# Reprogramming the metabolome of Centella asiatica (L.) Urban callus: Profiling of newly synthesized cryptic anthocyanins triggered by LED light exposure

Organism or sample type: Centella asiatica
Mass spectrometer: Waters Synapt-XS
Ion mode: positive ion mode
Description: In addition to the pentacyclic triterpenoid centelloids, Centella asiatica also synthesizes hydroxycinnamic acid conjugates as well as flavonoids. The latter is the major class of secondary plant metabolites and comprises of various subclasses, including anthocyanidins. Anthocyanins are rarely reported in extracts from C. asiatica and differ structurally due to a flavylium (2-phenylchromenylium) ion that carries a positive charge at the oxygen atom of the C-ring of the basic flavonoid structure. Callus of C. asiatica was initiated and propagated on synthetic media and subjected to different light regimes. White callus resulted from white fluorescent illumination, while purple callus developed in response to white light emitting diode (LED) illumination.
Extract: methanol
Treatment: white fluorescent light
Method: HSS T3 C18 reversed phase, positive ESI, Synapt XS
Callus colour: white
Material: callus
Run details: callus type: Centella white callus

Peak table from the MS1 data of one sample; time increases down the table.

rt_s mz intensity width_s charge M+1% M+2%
328 243.099 2.4e2 2 - - -
328 403.211 2.0e2 2 - - -
328 363.098 2.5e2 8 - - -
328 289.114 2.8e2 4 - - -
329 227.122 2.8e2 3 - - -
329 171.165 2.5e2 9 - - -
329 187.142 2.0e2 16 - - -
329 260.183 3.7e2 5 - - -
329 191.008 2.6e2 4 - - -
329 323.153 2.1e2 2 - - -
329 190.126 2.3e2 9 - - -
329 215.121 2.1e2 3 - - -
330 403.212 2.1e2 2 - - -
331 281.172 3.7e2 1 - - -
331 348.137 2.3e2 2 - - -
331 255.169 2.2e2 5 - - -
331 227.126 2.1e2 1 - - -
331 380.174 2.1e2 3 - - -
331 247.189 6.3e2 4 - - -
331 281.176 3.9e2 3 - - -
331 194.135 2.5e2 12 - - -
332 166.101 2.1e2 6 - - -
332 354.315 2.1e2 14 - - -
332 328.169 3.1e2 6 - - -
332 289.117 3.0e2 3 - - -
332 380.186 2.8e2 3 1 35 -
332 307.129 2.0e2 3 - - -
332 325.142 2.6e2 3 - - -
332 310.155 1.9e2 2 - - -
332 472.191 5.4e2 5 1 32 -
333 374.141 2.5e2 3 - - -
333 343.172 1.9e2 2 - - -
333 363.103 3.0e2 2 - - -
333 191.011 2.6e2 4 - - -
333 401.273 4.1e2 3 - - -
334 281.173 4.0e2 2 - - -
334 224.148 3.4e2 17 - - -
334 380.181 3.3e2 5 - - -
334 374.147 2.5e2 2 - - -
336 313.118 2.9e2 4 - - -
